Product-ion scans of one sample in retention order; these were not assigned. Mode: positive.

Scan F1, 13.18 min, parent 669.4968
622.0266(100); 602.0242(19); 623.0306(15); 539.9969(11); 557.9951(10); 541.0006(10); 167.8965(9); 248.9165(9); 455.9796(9); 137.0003(8); 622.1548(8); 651.7864(8); 288.9287(8); 519.9908(8); 523.8197(8); 527.6759(8); 424.9920(8); 558.0309(7); 626.3613(7); 499.0042(7); 412.1094(7); 465.8929(7); 307.0387(7); 500.8397(7); 418.2007(7); 623.1088(7); 628.9857(7); 289.9349(7); 462.7234(7); 267.2073(7); 396.9485(7); 624.0433(7); 502.9015(6); 258.0815(6); 286.0086(6); 468.8624(6)

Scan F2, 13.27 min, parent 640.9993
602.0222(100); 120.0781(18); 555.3057(17); 411.8993(17); 368.8981(16); 179.0211(15); 340.9377(15); 419.9582(15); 272.9990(15); 431.7303(15); 196.0375(15); 338.0115(14); 232.0560(14); 331.9578(14); 291.9961(14); 374.0778(14); 620.9650(14); 191.9540(14); 276.9643(14); 426.0824(14); 458.2018(14); 476.2292(14); 595.9553(14); 147.0715(13); 580.7536(13); 170.9727(13); 236.0840(13); 435.0947(13); 518.0054(13); 534.3037(13); 542.0048(13); 582.0082(13); 603.0182(13); 605.0347(13); 340.1454(12); 439.1633(12)

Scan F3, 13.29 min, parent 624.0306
622.0288(100); 540.0041(12); 477.9871(5)

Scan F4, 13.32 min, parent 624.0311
622.0288(100); 540.0044(12); 477.9870(5)

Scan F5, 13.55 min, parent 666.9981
622.0252(100); 540.0005(37); 177.0637(14); 615.8046(14); 232.1152(13); 109.0997(13); 179.0131(13); 205.9422(12); 299.2449(12); 115.0822(12); 253.0891(12); 294.1400(11); 621.7083(11); 143.1138(11); 306.9445(11); 560.0233(11); 622.4619(11); 112.0868(11); 548.8234(11); 303.0634(11); 392.1211(11); 464.7564(11); 147.1101(11); 353.9458(11); 602.0258(11); 399.1031(10); 629.9928(10); 172.1104(10); 333.0634(10); 534.2621(10); 202.0923(10); 324.0779(10); 359.2405(10); 106.9039(10); 257.9855(10); 623.0264(10)

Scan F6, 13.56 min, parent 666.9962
622.0247(100); 623.0306(19); 582.0248(17); 526.8450(10); 295.1978(10); 379.1660(10); 555.0389(10); 540.2100(9); 143.0401(8); 536.7966(8); 566.9784(8); 200.0967(8); 235.1200(8); 257.1721(8); 415.0885(8); 398.9006(8); 410.1746(8); 507.0240(8); 540.0007(8); 628.3674(8); 177.0452(8); 331.0459(7); 149.0063(7); 341.2352(7); 551.1915(7); 274.9271(7); 329.0706(7); 370.1744(7); 395.2605(7); 494.0211(7); 624.0460(7); 625.3118(7); 192.0752(7); 229.1539(7); 437.9937(7); 480.7121(7)

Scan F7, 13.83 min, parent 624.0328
622.0288(100); 540.0040(12); 477.9874(6)

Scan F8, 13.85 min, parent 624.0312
622.0287(100); 540.0050(11); 477.9879(5)

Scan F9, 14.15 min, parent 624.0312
622.0288(100); 540.0049(12); 477.9874(5)

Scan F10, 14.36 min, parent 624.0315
622.0286(100); 540.0049(14); 477.9874(6); 558.0152(4)

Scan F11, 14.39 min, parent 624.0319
622.0288(100); 540.0045(14); 477.9879(6); 558.0143(4)

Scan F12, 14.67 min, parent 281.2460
149.0229(100); 150.0264(20); 109.1014(10); 247.2355(9); 97.0628(8); 121.0289(8); 98.1034(7); 266.1492(7); 146.1042(7); 97.0765(7); 95.0855(7); 97.1026(7); 151.0736(7); 149.1327(6); 132.0896(6); 161.1355(6); 133.0302(6); 279.1290(6); 121.0971(6); 238.1074(6); 119.0862(6); 224.1150(5); 113.9592(5); 107.0850(5); 197.0940(5); 209.1008(5); 267.1782(5); 178.1686(5); 179.1357(5); 134.0938(5); 221.1107(5); 163.0893(5); 170.0774(5); 183.1216(5); 197.1331(5); 240.2624(5)

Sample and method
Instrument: maXis
Run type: blank
Study: Cave Bacteria Metabolic Profiling
